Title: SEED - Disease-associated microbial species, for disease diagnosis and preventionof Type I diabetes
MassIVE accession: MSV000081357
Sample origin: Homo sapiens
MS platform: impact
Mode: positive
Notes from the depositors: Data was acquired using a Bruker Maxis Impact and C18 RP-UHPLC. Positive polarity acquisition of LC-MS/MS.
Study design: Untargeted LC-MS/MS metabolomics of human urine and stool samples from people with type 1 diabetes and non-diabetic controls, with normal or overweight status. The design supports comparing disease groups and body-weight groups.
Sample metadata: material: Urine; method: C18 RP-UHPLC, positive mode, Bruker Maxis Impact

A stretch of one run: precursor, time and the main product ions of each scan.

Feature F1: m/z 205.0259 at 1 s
[77.037,5] [84.961,100] [98.987,52] [102.972,11] [105.034,6] [116.998,33] [135.010,22] [138.967,6] [144.994,19] [156.976,12] [160.994,7] [163.004,21] [174.987,44] [181.015,7] [184.972,23] [197.015,12] [200.950,8]

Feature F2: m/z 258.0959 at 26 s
[84.081,12] [96.082,13] [105.034,31] [121.074,14] [124.076,19] [125.069,16] [126.056,13] [139.088,12] [163.080,13] [163.125,12] [167.081,11] [173.012,17] [191.025,14] [193.135,11] [210.113,11] [213.074,22] [256.157,18] [258.096,100]

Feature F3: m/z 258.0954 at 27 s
[84.046,17] [100.076,29] [105.033,24] [124.077,20] [151.087,17] [155.001,16] [163.077,16] [166.085,16] [173.015,16] [191.024,21] [210.116,16] [213.072,18] [221.128,23] [239.142,18] [242.145,17] [256.123,16] [256.153,17] [258.095,100]

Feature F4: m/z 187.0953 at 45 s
[81.070,12] [84.961,22] [97.066,9] [98.061,62] [98.986,10] [102.970,7] [109.066,10] [118.065,14] [125.063,7] [125.108,9] [126.092,100] [127.095,18] [139.007,7] [141.092,7] [143.075,21] [151.039,7] [160.079,7] [174.987,21]

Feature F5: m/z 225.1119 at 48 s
[95.058,10] [103.056,26] [107.060,11] [108.072,11] [120.081,100] [121.081,15] [135.094,13] [137.107,11] [141.025,10] [149.061,12] [156.974,11] [160.113,13] [163.123,61] [174.987,20] [184.970,18] [203.022,10] [209.130,16] [223.146,13]

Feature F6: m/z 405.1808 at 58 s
[163.078,3] [181.054,12] [191.059,3] [199.065,46] [200.068,5] [217.076,100] [218.080,12] [227.061,13] [233.073,3] [235.086,29] [236.092,4] [245.070,77] [246.074,11] [263.081,35] [264.084,3] [341.164,4]

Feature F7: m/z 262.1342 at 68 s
[98.986,14] [123.078,15] [137.059,24] [142.049,14] [144.993,30] [151.008,17] [163.004,16] [163.099,17] [174.055,14] [181.052,17] [221.012,33] [221.071,14] [231.021,16] [234.955,34] [236.947,14] [239.024,65] [257.034,43] [262.135,100]

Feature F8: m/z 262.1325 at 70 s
[123.046,31] [130.065,23] [135.086,26] [139.042,25] [163.007,40] [170.062,37] [191.060,36] [200.994,25] [203.001,25] [213.009,30] [221.015,52] [231.021,44] [234.952,40] [239.024,100] [244.939,52] [252.963,30] [257.036,84] [262.135,96]

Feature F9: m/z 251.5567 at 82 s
[95.061,15] [110.977,9] [123.045,12] [128.987,9] [132.081,12] [139.040,35] [146.999,7] [160.076,13] [165.996,8] [178.084,13] [198.932,10] [203.058,15] [216.944,17] [227.023,19] [229.042,9] [231.115,8] [234.953,100] [245.034,10]

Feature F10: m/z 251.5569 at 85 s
[110.976,9] [120.082,9] [128.072,8] [128.985,11] [132.080,8] [139.040,42] [146.999,10] [160.075,7] [165.996,9] [179.004,8] [191.007,8] [197.012,8] [209.014,14] [215.026,9] [216.941,15] [227.024,19] [234.952,100] [245.036,9]

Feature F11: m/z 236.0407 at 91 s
[105.033,44] [106.066,19] [116.051,33] [123.044,46] [134.062,24] [146.097,21] [160.100,21] [162.056,100] [183.033,27] [192.034,17] [198.933,29] [202.021,29] [210.045,29] [216.942,51] [219.079,27] [220.030,28] [227.029,18] [228.058,31]

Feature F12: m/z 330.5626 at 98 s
[105.035,21] [149.061,71] [162.056,100] [163.061,6] [192.033,6] [202.020,10] [210.046,12] [220.031,12] [228.057,12] [238.040,25] [246.008,11] [254.036,10] [256.051,27] [264.020,35] [282.031,90] [283.033,7] [300.019,11] [300.038,13]

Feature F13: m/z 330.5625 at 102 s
[105.034,31] [149.060,100] [162.056,84] [163.059,8] [202.017,11] [210.044,14] [220.030,20] [228.053,7] [236.028,10] [238.040,25] [246.009,10] [254.034,15] [256.051,30] [264.020,26] [282.030,88] [283.032,7] [300.015,12] [300.040,14]

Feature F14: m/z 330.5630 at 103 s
[105.034,28] [149.061,100] [150.063,8] [162.057,58] [202.021,6] [210.044,7] [220.030,10] [228.055,9] [236.023,7] [238.040,14] [246.008,10] [254.034,6] [256.051,23] [264.019,26] [282.030,67] [283.034,5] [300.015,14] [328.004,5]

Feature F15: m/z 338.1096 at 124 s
[91.055,20] [105.034,19] [136.077,21] [167.073,28] [179.000,19] [187.078,19] [192.106,20] [197.015,19] [209.086,19] [215.060,21] [234.125,32] [258.964,73] [259.950,21] [294.916,47] [312.927,56] [331.215,21] [336.188,20] [338.110,100]

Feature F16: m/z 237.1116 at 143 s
[105.036,7] [145.076,6] [149.110,7] [174.079,15] [179.155,22] [181.052,8] [190.076,14] [191.084,10] [193.136,8] [198.931,10] [216.940,10] [219.078,100] [219.152,9] [220.082,18] [221.127,10] [234.952,63] [235.109,28] [235.145,7]

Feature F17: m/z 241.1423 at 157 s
[74.932,12] [76.929,10] [98.974,23] [105.034,26] [110.976,77] [116.986,15] [126.056,26] [128.986,78] [129.989,15] [146.061,14] [146.997,37] [153.024,12] [165.010,23] [199.066,14] [217.075,23] [220.030,15] [238.039,14] [241.142,100]

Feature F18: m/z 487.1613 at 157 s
[209.079,39] [210.083,4] [226.028,3] [301.074,100] [302.077,16] [303.071,5]

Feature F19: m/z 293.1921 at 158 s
[81.070,13] [84.081,15] [95.086,5] [99.045,6] [101.025,7] [102.092,63] [107.050,3] [123.117,36] [124.119,4] [128.108,10] [145.050,62] [146.059,7] [193.139,10] [202.108,100] [203.113,9] [223.030,5] [228.125,5] [241.039,6]

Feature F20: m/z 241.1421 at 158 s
[81.033,14] [97.029,16] [98.976,25] [105.034,23] [110.976,71] [126.056,79] [128.987,90] [139.122,25] [146.954,13] [146.998,52] [165.008,19] [194.119,24] [199.066,14] [221.166,17] [225.045,16] [239.133,13] [239.174,14] [241.142,100]

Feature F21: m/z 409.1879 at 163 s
[86.097,4] [120.081,8] [164.107,4] [210.111,2] [212.129,6] [230.140,11] [319.200,3] [323.115,2] [323.198,13] [324.201,3] [345.191,3] [347.169,2] [371.216,2] [391.136,2] [391.194,50] [392.198,12] [407.190,23] [409.189,100]

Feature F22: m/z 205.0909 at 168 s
[84.960,30] [91.056,17] [100.991,39] [119.003,44] [126.046,15] [135.006,12] [135.052,11] [137.013,19] [139.053,40] [145.016,30] [156.977,16] [161.067,63] [163.028,100] [177.043,11] [181.039,42] [183.081,23] [189.043,38] [205.094,12]

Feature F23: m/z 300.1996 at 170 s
[81.070,12] [99.044,29] [102.091,17] [115.040,22] [123.116,40] [126.055,11] [143.095,74] [145.050,65] [156.103,13] [159.066,51] [159.094,19] [202.108,100] [207.149,12] [216.123,77] [227.139,22] [245.151,40] [263.175,19] [281.186,21]

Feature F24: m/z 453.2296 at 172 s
[149.061,3] [206.119,3] [225.111,2] [231.053,2] [239.124,2] [249.063,3] [251.124,3] [262.101,2] [305.091,2] [321.073,3] [323.094,2] [351.085,5] [391.186,2] [399.047,6] [435.219,69] [436.223,20] [451.214,38] [453.230,100]

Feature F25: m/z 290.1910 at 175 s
[81.070,21] [84.081,12] [102.092,35] [123.118,34] [128.071,8] [145.051,64] [174.066,12] [187.006,13] [202.109,64] [203.111,9] [205.018,41] [223.029,100] [224.027,10] [241.039,100] [242.042,8] [259.050,8] [273.161,11] [288.166,10]

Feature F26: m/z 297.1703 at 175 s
[181.051,6] [191.155,12] [193.045,10] [209.041,6] [213.041,7] [219.147,7] [231.055,8] [233.166,11] [237.163,12] [241.040,7] [251.174,6] [261.161,40] [262.162,5] [279.170,34] [295.071,11] [295.159,5] [295.200,5] [297.171,100]

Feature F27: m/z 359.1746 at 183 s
[155.119,3] [163.077,7] [181.054,7] [199.066,34] [200.141,3] [215.062,4] [217.075,84] [218.079,9] [233.071,6] [235.087,100] [236.090,9] [359.174,4]

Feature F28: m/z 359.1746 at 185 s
[105.036,6] [151.039,3] [163.078,6] [181.054,8] [199.065,31] [200.069,3] [201.124,4] [215.059,8] [217.076,87] [218.080,6] [233.071,12] [235.086,100] [236.091,9] [253.101,3] [287.045,3] [359.172,5]

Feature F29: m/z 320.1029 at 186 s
[98.976,62] [110.975,18] [116.987,27] [132.082,33] [134.997,18] [144.081,33] [146.061,18] [154.124,31] [159.092,100] [164.072,35] [167.071,52] [177.009,23] [181.048,20] [181.087,28] [187.077,31] [219.106,21] [249.115,42] [287.044,19]

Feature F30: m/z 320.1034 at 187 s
[98.976,76] [116.986,26] [132.082,49] [134.998,15] [136.076,20] [137.061,16] [144.081,27] [158.999,22] [159.092,100] [164.074,20] [167.071,64] [170.060,19] [187.075,20] [188.074,22] [194.106,31] [219.105,21] [249.116,41] [287.044,15]

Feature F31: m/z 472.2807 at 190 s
[137.062,27] [181.051,37] [205.134,23] [206.118,100] [235.143,19] [236.128,66] [237.133,19] [261.111,22] [265.108,20] [265.142,32] [267.158,40] [455.263,19] [469.246,48] [469.282,34] [470.193,21] [470.245,27] [470.285,42] [472.282,84]

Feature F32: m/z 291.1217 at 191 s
[109.101,23] [123.045,68] [124.048,12] [135.069,16] [145.053,13] [160.994,21] [179.002,45] [181.049,11] [197.014,63] [215.024,85] [216.028,13] [248.166,14] [261.105,11] [274.143,12] [275.140,23] [276.153,11] [289.162,14] [291.122,100]

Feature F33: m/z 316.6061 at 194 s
[98.976,20] [105.034,35] [110.977,18] [116.987,15] [128.987,11] [146.997,11] [149.061,100] [150.067,12] [151.040,12] [159.082,21] [167.072,33] [181.051,10] [187.075,15] [189.095,10] [229.076,13] [232.027,9] [247.088,22] [249.114,30]

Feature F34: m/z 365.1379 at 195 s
[120.081,22] [123.046,21] [149.061,86] [163.077,33] [167.072,73] [181.050,20] [191.072,27] [209.083,93] [231.099,19] [249.111,26] [345.182,18] [347.199,19] [348.215,30] [349.171,31] [349.202,47] [363.144,23] [363.197,19] [365.138,100]

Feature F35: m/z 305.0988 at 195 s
[98.975,35] [120.081,22] [128.987,25] [151.043,25] [159.081,24] [162.094,34] [163.090,26] [167.071,49] [180.103,28] [181.051,100] [182.054,29] [229.078,42] [237.030,29] [247.089,41] [249.115,48] [288.198,22] [289.146,31] [303.173,38]

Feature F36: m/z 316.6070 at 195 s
[98.976,37] [105.034,51] [110.977,22] [116.987,16] [128.988,16] [146.998,14] [149.061,100] [151.041,12] [159.085,30] [167.072,52] [181.051,18] [187.076,33] [189.093,12] [204.081,18] [214.017,12] [219.103,19] [231.103,12] [249.114,52]

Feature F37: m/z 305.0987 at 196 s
[98.975,35] [107.086,23] [136.078,56] [137.062,26] [153.056,23] [159.088,23] [162.091,42] [163.087,25] [164.071,30] [167.069,37] [181.051,100] [182.057,26] [187.076,23] [237.029,33] [288.202,25] [289.142,35] [290.212,34] [303.171,28]

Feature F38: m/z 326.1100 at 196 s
[98.977,62] [110.975,33] [128.987,38] [145.054,40] [158.098,58] [159.080,46] [167.071,87] [181.050,67] [185.110,39] [187.075,66] [202.110,40] [235.183,38] [249.114,100] [267.157,39] [279.079,56] [307.200,58] [324.150,77] [324.219,97]

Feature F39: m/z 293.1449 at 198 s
[139.053,25] [145.019,20] [161.066,42] [163.028,35] [174.074,21] [181.047,48] [183.084,21] [189.043,24] [207.054,72] [233.071,48] [249.118,27] [251.081,70] [271.131,36] [275.141,22] [277.097,45] [291.122,32] [291.172,30] [293.144,100]

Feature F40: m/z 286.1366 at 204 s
[97.066,19] [125.061,72] [128.071,24] [151.073,20] [160.102,13] [205.126,15] [209.119,48] [213.073,26] [229.095,22] [231.084,43] [239.088,20] [245.071,22] [249.094,23] [251.127,20] [257.099,100] [263.083,19] [269.102,15] [286.138,45]

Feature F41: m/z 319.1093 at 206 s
[98.977,32] [161.062,14] [167.036,17] [167.073,100] [181.053,17] [189.095,13] [190.041,23] [193.086,13] [196.098,25] [205.087,15] [216.057,17] [227.024,16] [231.081,19] [240.085,68] [245.036,27] [247.087,20] [304.191,16] [317.192,21]

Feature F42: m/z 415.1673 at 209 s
[189.045,5] [209.051,8] [227.062,36] [228.065,4] [245.072,100] [246.076,11] [263.083,98] [264.087,10] [281.094,5] [294.162,4] [415.167,9]

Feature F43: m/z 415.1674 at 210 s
[171.035,4] [189.045,6] [209.051,8] [227.062,39] [228.065,4] [245.073,100] [246.075,11] [263.083,98] [264.087,11] [281.093,5] [294.160,5] [415.168,7]

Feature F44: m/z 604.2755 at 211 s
[227.062,9] [245.073,29] [263.083,53] [264.087,5] [415.168,100] [416.171,20] [417.173,4] [433.178,4]

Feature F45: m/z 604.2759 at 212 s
[227.062,10] [245.072,34] [263.083,66] [264.086,6] [281.094,4] [415.167,100] [416.171,20] [417.172,5] [433.178,5]

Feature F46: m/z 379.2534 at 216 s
[89.061,67] [133.088,57] [167.074,19] [177.114,31] [180.104,53] [181.051,27] [218.108,18] [221.137,19] [225.112,23] [239.093,19] [240.119,18] [251.090,20] [277.103,23] [359.191,56] [363.225,21] [377.165,51] [377.204,100] [377.249,32]

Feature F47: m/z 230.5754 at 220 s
[77.040,8] [95.051,9] [105.036,100] [106.039,10] [149.062,56] [150.066,8] [160.994,14] [163.030,5] [179.004,26] [197.016,45] [198.019,4] [215.026,54] [216.030,5]

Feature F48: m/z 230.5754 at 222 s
[77.040,7] [95.051,9] [105.035,100] [106.039,10] [149.062,57] [150.066,8] [160.994,13] [163.031,4] [179.005,25] [197.016,40] [215.026,52] [216.030,5]

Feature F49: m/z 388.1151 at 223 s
[105.035,40] [137.062,31] [149.063,18] [153.057,20] [160.994,13] [163.030,13] [179.005,20] [181.052,100] [182.055,15] [185.084,12] [197.015,43] [215.026,62] [230.074,10] [249.049,11] [267.058,42] [282.085,11] [285.069,41] [287.019,8]

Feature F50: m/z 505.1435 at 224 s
[160.994,9] [179.005,19] [181.052,25] [197.016,37] [213.163,10] [215.026,53] [216.030,4] [233.082,9] [249.049,15] [267.058,74] [268.061,9] [285.068,100] [286.071,12] [293.138,6] [295.053,93] [296.057,13] [313.064,68] [314.068,10]

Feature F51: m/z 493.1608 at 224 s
[105.035,9] [151.042,69] [181.052,100] [182.056,11] [185.084,30] [197.015,16] [215.026,22] [233.083,20] [267.059,26] [279.141,23] [281.138,28] [283.156,14] [285.069,35] [297.153,22] [301.099,24] [388.115,12] [396.333,12] [491.261,14]

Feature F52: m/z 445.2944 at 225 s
[89.061,8] [133.088,11] [177.116,5] [233.082,100] [234.085,12] [301.100,5]

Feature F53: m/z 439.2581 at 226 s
[89.062,11] [133.089,9] [151.041,6] [177.113,5] [180.105,6] [181.053,22] [193.137,5] [231.104,13] [233.082,100] [234.086,5] [301.101,13] [319.115,5] [339.117,7] [359.237,7] [419.253,5] [436.239,9] [436.276,6] [437.257,76]

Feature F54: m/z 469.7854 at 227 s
[89.061,73] [102.069,12] [124.084,16] [133.088,100] [144.080,20] [166.094,12] [177.116,51] [221.139,16] [233.083,14] [261.114,23] [267.125,12] [272.191,17] [301.102,15] [344.177,19] [449.257,12] [467.233,40] [467.269,83] [468.270,32]

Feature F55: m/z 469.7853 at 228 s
[89.061,75] [102.069,12] [124.082,12] [133.089,100] [144.080,15] [166.093,12] [177.115,49] [221.141,10] [251.085,11] [261.116,11] [344.178,27] [429.088,13] [447.102,63] [448.104,11] [449.262,11] [451.280,10] [467.269,71] [468.270,29]

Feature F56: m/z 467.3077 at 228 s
[89.062,80] [102.069,18] [110.072,14] [133.089,100] [144.080,21] [155.103,17] [156.079,26] [166.092,15] [177.115,51] [180.107,15] [233.079,12] [344.177,38] [429.091,27] [447.102,98] [447.242,16] [449.253,15] [465.222,50] [465.252,82]

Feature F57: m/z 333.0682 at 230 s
[105.035,35] [105.073,5] [109.103,7] [137.061,6] [149.063,100] [150.067,13] [181.052,5] [191.062,6] [197.021,5] [209.073,22] [215.028,8] [247.091,5] [251.095,6] [257.133,11] [285.132,5] [331.161,9] [331.211,15] [333.069,45]

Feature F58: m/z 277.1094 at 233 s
[91.056,8] [95.089,7] [98.977,9] [109.105,8] [120.082,10] [189.027,13] [191.063,10] [193.165,7] [207.037,36] [209.073,16] [211.080,7] [225.047,49] [226.052,7] [231.065,8] [232.174,18] [234.957,18] [275.181,9] [277.110,100]

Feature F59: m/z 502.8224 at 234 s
[89.061,42] [133.088,44] [154.162,94] [155.166,14] [158.120,13] [177.116,21] [180.106,26] [182.195,19] [184.135,34] [212.169,65] [233.084,17] [296.264,100] [297.269,18] [340.292,14] [348.210,22] [458.313,14] [500.288,21] [501.270,33]

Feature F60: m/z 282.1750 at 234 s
[91.056,18] [93.072,18] [105.037,21] [105.073,17] [110.064,23] [112.076,23] [149.029,23] [159.095,55] [165.060,46] [173.050,30] [191.063,56] [209.074,100] [221.170,42] [239.179,66] [244.175,20] [257.065,22] [263.216,80] [265.146,18]

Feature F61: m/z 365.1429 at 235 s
[105.037,16] [105.071,17] [123.083,16] [160.079,29] [161.072,14] [196.096,28] [207.039,35] [224.130,16] [225.049,41] [251.084,15] [251.130,46] [307.153,16] [307.194,16] [349.207,71] [349.255,28] [363.184,100] [363.222,38] [365.147,92]

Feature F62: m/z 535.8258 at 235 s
[87.047,8] [89.062,63] [102.069,10] [124.082,10] [133.089,100] [134.094,6] [144.081,30] [146.097,7] [155.103,9] [166.094,17] [177.116,52] [180.105,15] [188.108,7] [221.141,13] [323.151,7] [477.256,7] [533.303,13] [534.297,8]

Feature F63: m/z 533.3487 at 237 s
[89.061,62] [133.088,87] [177.115,51] [180.106,100] [181.056,20] [221.141,24] [233.084,34] [259.093,20] [277.101,27] [305.140,27] [321.172,26] [351.189,19] [447.246,19] [465.259,19] [514.317,19] [530.271,20] [530.337,42] [531.284,46]

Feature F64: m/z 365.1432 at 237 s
[125.099,11] [151.112,10] [167.076,10] [191.110,10] [241.082,13] [249.149,10] [267.202,10] [323.084,10] [330.214,18] [346.245,12] [347.188,25] [347.245,14] [348.234,12] [349.203,63] [349.255,18] [363.183,100] [363.218,59] [365.145,60]

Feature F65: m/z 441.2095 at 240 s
[117.036,5] [145.031,32] [146.035,4] [149.063,4] [177.059,100] [178.062,12] [233.083,14] [261.108,3] [265.159,10] [438.263,6] [439.240,8] [439.278,9]

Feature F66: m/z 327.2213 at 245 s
[93.073,7] [105.071,9] [107.088,7] [123.049,7] [133.105,7] [144.084,68] [145.088,7] [145.101,7] [149.102,7] [167.112,7] [237.162,8] [289.232,9] [307.207,7] [307.245,21] [309.198,9] [325.206,41] [325.258,11] [327.220,100]

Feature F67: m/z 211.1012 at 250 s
[77.040,5] [95.052,10] [95.089,3] [105.037,100] [106.039,5] [109.078,4] [115.007,5] [133.020,3] [149.063,58] [150.065,4] [166.149,4] [185.089,5] [193.080,5] [201.085,7] [203.099,9] [209.205,10]

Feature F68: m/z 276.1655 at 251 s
[86.098,4] [112.078,4] [123.047,100] [124.049,6] [131.051,4] [138.095,60] [149.063,9] [152.111,4] [153.118,4] [154.127,11] [155.109,3] [203.099,4] [221.111,5] [229.077,3] [234.957,9] [247.091,12] [276.165,58]

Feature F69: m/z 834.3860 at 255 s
[180.106,100] [181.109,12] [305.192,14] [530.204,17] [531.207,6]

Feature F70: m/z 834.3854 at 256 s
[180.106,100] [181.109,12] [305.192,13] [530.204,17] [531.208,6]

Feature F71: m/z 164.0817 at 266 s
[77.041,26] [84.962,5] [95.051,31] [105.036,100] [106.038,9]

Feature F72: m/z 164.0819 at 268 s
[77.040,19] [95.051,25] [105.037,100] [106.040,11]

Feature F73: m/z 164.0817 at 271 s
[77.040,23] [95.051,31] [105.037,100] [106.040,10]

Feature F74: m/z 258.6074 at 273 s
[77.040,3] [95.051,3] [105.035,100] [106.039,9] [160.995,6] [163.078,39] [164.081,4] [179.004,14] [197.016,22] [215.026,29]
